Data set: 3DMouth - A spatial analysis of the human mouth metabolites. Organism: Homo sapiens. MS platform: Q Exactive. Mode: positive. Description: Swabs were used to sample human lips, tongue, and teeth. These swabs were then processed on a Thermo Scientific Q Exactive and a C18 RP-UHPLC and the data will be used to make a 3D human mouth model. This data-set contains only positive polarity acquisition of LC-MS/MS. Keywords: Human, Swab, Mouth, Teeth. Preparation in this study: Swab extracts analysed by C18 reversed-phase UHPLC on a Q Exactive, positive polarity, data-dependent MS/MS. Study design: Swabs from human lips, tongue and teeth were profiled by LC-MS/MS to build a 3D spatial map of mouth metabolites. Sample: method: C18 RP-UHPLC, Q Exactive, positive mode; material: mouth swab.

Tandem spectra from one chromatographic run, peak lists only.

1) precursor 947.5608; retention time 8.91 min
87.0446 (23), 89.0602 (61), 91.0578 (16), 95.0162 (30), 103.0757 (487), 104.0790 (27), 111.0423 (11), 117.0913 (12), 133.0859 (25), 147.0471 (36), 147.1014 (82), 148.1049 (11), 155.0700 (16), 167.0554 (13), 225.0422 (25), 285.0111 (11), 299.0627 (14), 348.1811 (68), 349.1836 (19), 362.1742 (11), 406.1850 (26), 419.1960 (12), 447.3474 (14), 463.2204 (14), 507.2466 (14), 509.2736 (10), 577.3712 (35), 578.3751 (13), 595.3802 (70), 596.3850 (29), 769.4227 (82), 770.4280 (47), 861.4583 (19), 862.4570 (10), 947.5590 (999)

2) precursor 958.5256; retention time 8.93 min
87.0445 (24), 89.0601 (43), 95.0162 (28), 103.0757 (999), 104.0790 (48), 147.0472 (35), 147.1014 (245), 167.0550 (29), 181.0708 (41), 207.0865 (39), 225.0426 (39), 237.0790 (53), 251.1123 (29), 255.0896 (23), 299.0613 (122), 300.0615 (32), 385.1164 (24)

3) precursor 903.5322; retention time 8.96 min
87.0445 (26), 89.0602 (64), 91.0581 (24), 95.0163 (41), 103.0757 (544), 104.0790 (29), 117.0913 (16), 133.0859 (38), 147.0470 (43), 147.1014 (110), 167.0558 (14), 191.0734 (11), 225.0425 (24), 227.0232 (12), 285.0102 (16), 299.0610 (19), 344.9768 (14), 348.1802 (75), 349.1833 (19), 359.0295 (12), 406.1852 (19), 447.3480 (13), 463.2185 (24), 533.3458 (31), 534.3483 (11), 551.3542 (73), 552.3539 (19), 725.3992 (83), 726.3990 (36), 817.4320 (22), 903.5329 (999)

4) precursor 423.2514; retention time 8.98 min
103.0757 (422), 116.9721 (306), 116.9846 (272), 131.0017 (215), 143.0001 (146), 145.0157 (259), 157.0180 (133), 158.9948 (299), 167.0361 (121), 170.9949 (181), 173.0107 (568), 174.9902 (844), 175.0076 (142), 176.9881 (210), 177.0080 (448), 179.0034 (107), 181.0547 (193), 185.0105 (248), 187.0290 (251), 189.0055 (929), 191.0038 (257), 191.0236 (189), 195.0677 (168), 199.0260 (203), 203.0210 (322), 213.0419 (101), 217.0397 (107), 237.1180 (97), 341.1982 (281), 359.2086 (999), 360.2119 (241), 361.2047 (334), 377.2193 (650), 378.2231 (158), 379.2148 (218), 395.2301 (170)

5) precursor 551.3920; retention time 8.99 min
271.1512 (999), 272.1545 (156), 551.3914 (149)

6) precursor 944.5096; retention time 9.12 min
87.0445 (49), 89.0602 (115), 91.0578 (26), 95.0163 (31), 103.0757 (999), 104.0789 (50), 115.0755 (41), 117.0911 (49), 133.0859 (65), 147.0471 (85), 147.1014 (258), 149.0446 (51), 159.1014 (35), 167.0553 (163), 191.0733 (37), 195.0503 (26), 225.0425 (47), 237.0787 (27), 249.0789 (20), 299.0612 (200), 300.0615 (47), 311.0972 (26), 369.1214 (29), 944.5040 (23)

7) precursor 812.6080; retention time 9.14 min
87.0445 (44), 89.0601 (110), 103.0756 (999), 104.0789 (56), 117.0911 (75), 133.0858 (64), 147.1014 (342), 148.1047 (24), 161.1170 (20), 177.1119 (20)

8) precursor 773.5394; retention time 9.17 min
103.0756 (91), 433.2401 (22), 491.2823 (999), 492.2854 (263), 493.2874 (27), 773.5375 (166)

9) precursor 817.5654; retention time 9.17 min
89.0601 (38), 95.0163 (27), 103.0757 (290), 147.0470 (32), 147.1014 (62), 477.2657 (25), 535.3085 (999), 536.3117 (295), 537.3142 (32), 817.5602 (150)

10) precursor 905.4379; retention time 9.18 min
87.0445 (32), 89.0602 (99), 91.0579 (22), 95.0163 (49), 103.0757 (663), 104.0789 (47), 117.0911 (19), 133.0860 (59), 147.0471 (52), 147.1014 (134), 167.0559 (16), 191.0738 (15), 193.0977 (15), 206.0870 (18), 219.0759 (29), 225.0436 (32), 285.0108 (20), 299.0619 (24), 359.0288 (17), 447.3444 (20), 623.3599 (95), 624.3636 (31), 905.4388 (999)

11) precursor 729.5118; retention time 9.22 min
103.0756 (86), 447.2559 (999), 448.2591 (249), 449.2614 (28), 729.5110 (151)

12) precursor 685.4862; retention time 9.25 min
103.0756 (39), 403.2298 (999), 404.2330 (224), 405.2351 (21), 685.4852 (146)

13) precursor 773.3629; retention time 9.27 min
87.0445 (21), 89.0602 (55), 91.0578 (24), 95.0163 (41), 103.0757 (473), 104.0791 (36), 133.0860 (31), 145.0679 (22), 147.0471 (54), 147.1014 (111), 148.1052 (11), 167.0553 (19), 177.1124 (10), 189.0938 (10), 191.0730 (14), 195.0498 (10), 225.0428 (25), 227.0210 (10), 237.0788 (10), 285.0100 (13), 299.0612 (23), 309.2787 (13), 447.3498 (10), 491.2823 (457), 492.2857 (108), 773.3602 (999)

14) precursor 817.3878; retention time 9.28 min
87.0445 (39), 89.0602 (120), 91.0580 (39), 95.0164 (57), 103.0757 (856), 104.0790 (47), 117.0910 (21), 133.0858 (65), 145.0680 (19), 147.0471 (73), 147.1014 (175), 167.0556 (31), 177.1122 (20), 191.0733 (26), 195.0505 (22), 200.2368 (28), 219.0767 (18), 225.0427 (45), 227.0207 (19), 285.0086 (26), 299.0617 (31), 359.0305 (18), 447.3457 (20), 535.3085 (128), 536.3129 (33), 817.3893 (999)

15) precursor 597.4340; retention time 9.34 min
103.0756 (27), 315.1773 (999), 316.1806 (177), 597.4329 (167)

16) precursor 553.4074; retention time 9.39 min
103.0756 (26), 271.1511 (999), 272.1544 (146), 553.4061 (153)

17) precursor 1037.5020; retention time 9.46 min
87.0444 (37), 89.0602 (101), 91.0579 (36), 95.0162 (49), 103.0757 (999), 104.0790 (69), 117.0913 (29), 133.0859 (55), 147.0471 (62), 147.1014 (250), 148.1049 (31), 181.0716 (21), 195.0506 (21), 225.0430 (34), 299.0614 (31), 447.3480 (22), 1037.4987 (933)

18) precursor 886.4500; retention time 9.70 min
87.0445 (34), 89.0601 (65), 91.0578 (51), 95.0163 (50), 103.0757 (999), 104.0789 (46), 115.0769 (30), 117.0925 (28), 133.0858 (33), 147.0470 (113), 147.1014 (229), 149.0446 (21), 159.1018 (23), 165.0575 (21), 167.0552 (69), 181.0708 (23), 191.0734 (44), 195.0504 (29), 207.0863 (22), 221.0878 (27), 225.0426 (43), 235.0989 (22), 237.0788 (46), 239.0947 (155), 240.0953 (28), 285.0094 (27), 299.0614 (94), 300.0612 (28), 311.1033 (22), 447.3472 (23), 886.4528 (20)

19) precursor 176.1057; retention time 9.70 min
81.0452 (28), 82.0531 (341), 83.0609 (36), 93.0452 (80), 94.0530 (158), 95.0608 (218), 96.0692 (25), 97.0765 (32), 107.0606 (25), 108.0565 (29), 108.0684 (96), 109.0399 (24), 109.0768 (32), 110.0715 (37), 120.0558 (73), 122.0715 (46), 134.0713 (552), 135.0791 (999), 136.0739 (51), 136.0855 (100), 137.0820 (44), 137.0944 (20), 148.0866 (30), 149.0820 (40), 150.1025 (21), 153.0895 (68), 161.0820 (89), 176.1057 (614)

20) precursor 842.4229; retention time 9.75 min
87.0445 (33), 89.0602 (54), 91.0578 (41), 95.0163 (37), 103.0757 (999), 104.0789 (45), 115.0756 (30), 117.0913 (21), 133.0858 (25), 147.0471 (93), 147.1015 (254), 159.1014 (29), 167.0554 (58), 181.0709 (30), 191.0731 (37), 195.0504 (27), 207.0865 (27), 221.0844 (25), 225.0427 (40), 237.0792 (57), 239.0948 (124), 240.0961 (24), 251.1124 (25), 255.0895 (27), 285.0082 (22), 299.0613 (103), 300.0622 (25), 311.0972 (31), 842.4241 (22)

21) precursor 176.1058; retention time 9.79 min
81.0452 (30), 82.0531 (309), 83.0609 (43), 93.0452 (85), 94.0530 (145), 95.0608 (219), 96.0691 (24), 97.0765 (34), 107.0606 (30), 108.0566 (28), 108.0686 (86), 109.0399 (26), 109.0768 (32), 110.0716 (46), 120.0558 (62), 122.0714 (62), 134.0713 (530), 135.0791 (999), 136.0741 (54), 136.0857 (116), 137.0820 (50), 137.0944 (27), 148.0870 (29), 149.0821 (40), 150.1024 (23), 153.0895 (68), 161.0820 (76), 176.1057 (571)

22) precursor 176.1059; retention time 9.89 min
81.0453 (34), 82.0531 (302), 83.0609 (46), 93.0452 (96), 94.0530 (169), 95.0608 (225), 96.0690 (29), 97.0765 (38), 107.0607 (31), 108.0564 (34), 108.0685 (89), 109.0399 (26), 109.0767 (43), 110.0715 (57), 120.0558 (61), 122.0714 (60), 134.0713 (610), 135.0791 (999), 136.0742 (76), 136.0859 (130), 137.0821 (58), 137.0946 (38), 148.0868 (37), 149.0822 (50), 150.1024 (31), 153.0895 (69), 160.0868 (27), 161.0820 (86), 176.1057 (550)

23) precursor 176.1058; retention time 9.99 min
81.0453 (28), 82.0531 (291), 83.0609 (38), 93.0452 (75), 94.0530 (140), 95.0608 (203), 96.0691 (27), 97.0764 (37), 107.0606 (32), 108.0564 (31), 108.0685 (85), 109.0397 (24), 109.0767 (35), 110.0715 (50), 120.0557 (58), 122.0715 (55), 134.0712 (509), 135.0791 (999), 136.0741 (57), 136.0858 (122), 137.0821 (49), 137.0945 (32), 148.0865 (27), 149.0822 (44), 150.1024 (25), 153.0894 (71), 160.0865 (21), 161.0819 (82), 176.1057 (601)

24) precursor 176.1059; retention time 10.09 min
81.0453 (23), 82.0531 (380), 83.0609 (48), 93.0452 (72), 94.0530 (146), 95.0608 (245), 96.0690 (33), 97.0765 (34), 107.0607 (27), 108.0565 (29), 108.0685 (90), 109.0399 (25), 109.0767 (32), 110.0715 (51), 120.0557 (72), 122.0713 (52), 134.0713 (489), 135.0791 (999), 136.0740 (49), 136.0855 (111), 137.0819 (43), 137.0943 (23), 148.0867 (37), 149.0820 (44), 150.1027 (27), 153.0895 (80), 160.0864 (22), 161.0820 (101), 176.1057 (715)

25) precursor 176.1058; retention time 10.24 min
81.0452 (24), 82.0531 (323), 83.0609 (41), 93.0452 (86), 94.0530 (163), 95.0608 (214), 96.0690 (27), 97.0764 (37), 107.0608 (24), 108.0565 (30), 108.0685 (86), 109.0399 (23), 109.0768 (38), 110.0716 (42), 120.0558 (62), 122.0714 (52), 134.0713 (602), 135.0791 (999), 136.0741 (58), 136.0857 (116), 137.0820 (55), 137.0944 (27), 148.0867 (35), 149.0821 (39), 153.0895 (66), 160.0867 (22), 161.0820 (91), 176.1057 (567)

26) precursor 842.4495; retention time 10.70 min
87.0453 (25), 89.0602 (102), 91.0578 (51), 95.0163 (60), 103.0757 (999), 104.0791 (54), 133.0858 (53), 145.0699 (26), 147.0491 (53), 147.1016 (183), 167.0577 (34), 177.1146 (22), 195.0528 (22), 225.0463 (48), 227.0255 (23), 299.0629 (39), 309.2829 (22), 447.3530 (21)

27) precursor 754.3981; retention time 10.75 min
87.0452 (22), 89.0603 (137), 91.0586 (47), 95.0173 (65), 103.0757 (999), 104.0803 (51), 117.0921 (22), 133.0858 (67), 147.0472 (69), 147.1015 (152), 167.0567 (34), 200.2401 (45), 225.0468 (64), 299.0660 (44), 309.2809 (71), 495.2873 (20), 714.0984 (21), 736.8629 (20)

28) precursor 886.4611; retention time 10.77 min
87.0449 (40), 89.0601 (103), 91.0586 (25), 95.0174 (77), 103.0757 (999), 104.0799 (49), 133.0868 (31), 147.0486 (59), 147.1035 (185), 225.0452 (21)

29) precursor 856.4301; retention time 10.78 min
87.0453 (20), 89.0612 (76), 90.9776 (21), 91.0586 (34), 95.0173 (30), 103.0757 (999), 104.0798 (31), 133.0877 (68), 147.0484 (24), 147.1013 (167), 167.0569 (24), 225.0457 (82), 226.9531 (24), 275.1504 (20), 299.0652 (31), 363.2050 (25)

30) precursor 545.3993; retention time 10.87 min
90.9779 (24), 200.2371 (999), 201.2406 (154), 270.3153 (200), 271.3185 (43)

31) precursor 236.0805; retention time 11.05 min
83.0501 (32), 83.0865 (35), 84.9602 (187), 87.0452 (73), 102.9714 (31), 111.0448 (44), 111.0812 (32), 113.9651 (94), 119.0025 (44), 155.0701 (759), 155.9763 (118), 156.0750 (42), 159.0345 (72), 159.0695 (129), 163.0277 (347), 169.9323 (152), 172.9778 (173), 173.0829 (93), 181.0402 (92), 181.0636 (40), 183.9123 (191), 185.9290 (44), 190.9891 (30), 192.0926 (36), 193.0992 (78), 201.9225 (257), 203.0249 (35), 203.9384 (211), 208.9300 (41), 213.9224 (974), 214.0855 (316), 214.9256 (72), 219.9359 (103), 229.0771 (71), 231.9362 (116), 236.0803 (999)

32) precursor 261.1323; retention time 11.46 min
80.0636 (35), 83.0460 (31), 83.0504 (80), 84.9611 (183), 111.0388 (39), 111.0456 (198), 113.9651 (35), 120.9832 (31), 127.0767 (134), 141.9591 (41), 145.9607 (34), 149.0234 (246), 155.0703 (999), 156.0764 (59), 173.0808 (463), 206.8906 (47), 208.8856 (79), 217.1095 (50), 224.9001 (119), 226.8958 (70), 237.9082 (578), 255.9217 (52), 256.8530 (140)

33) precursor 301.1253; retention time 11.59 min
76.0752 (49), 83.8659 (50), 84.9607 (59), 140.0689 (68), 155.0714 (83), 195.8969 (176), 206.8912 (215), 209.8939 (61), 213.9082 (83), 224.8976 (404), 251.8848 (595), 254.8523 (284), 254.8908 (249), 256.8556 (84), 256.8887 (83), 267.8995 (71), 269.8525 (73), 277.8683 (86), 301.1253 (999)

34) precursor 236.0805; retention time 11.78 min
155.0701 (91), 163.0298 (42), 169.9326 (139), 173.0804 (55), 183.9120 (218), 185.9305 (74), 193.0993 (28), 201.9224 (264), 203.9380 (176), 213.8933 (33), 213.9224 (999), 214.0885 (28), 214.9264 (81), 219.9326 (96), 231.9329 (145), 236.0798 (69)

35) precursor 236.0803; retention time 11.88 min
111.0456 (33), 155.0701 (94), 163.0302 (50), 169.9326 (124), 173.0829 (49), 177.0555 (22), 183.9122 (202), 185.9305 (53), 201.9224 (263), 203.9381 (192), 213.9224 (999), 214.0886 (30), 214.9232 (77), 219.9331 (110), 231.9331 (166), 236.0842 (122)

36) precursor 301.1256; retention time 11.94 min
84.9606 (65), 97.8745 (44), 109.1118 (38), 111.0376 (39), 195.8972 (67), 206.8901 (54), 213.9076 (50), 224.9013 (92), 251.8891 (207), 254.8522 (72), 301.1253 (999)

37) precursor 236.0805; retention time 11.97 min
84.9610 (39), 111.0456 (40), 155.0723 (129), 163.0288 (28), 169.9329 (134), 173.0826 (32), 177.0565 (34), 183.9120 (232), 185.9285 (65), 201.9224 (268), 203.9384 (221), 213.9225 (999), 214.9231 (89), 219.9366 (113), 231.9330 (161), 236.0841 (135)
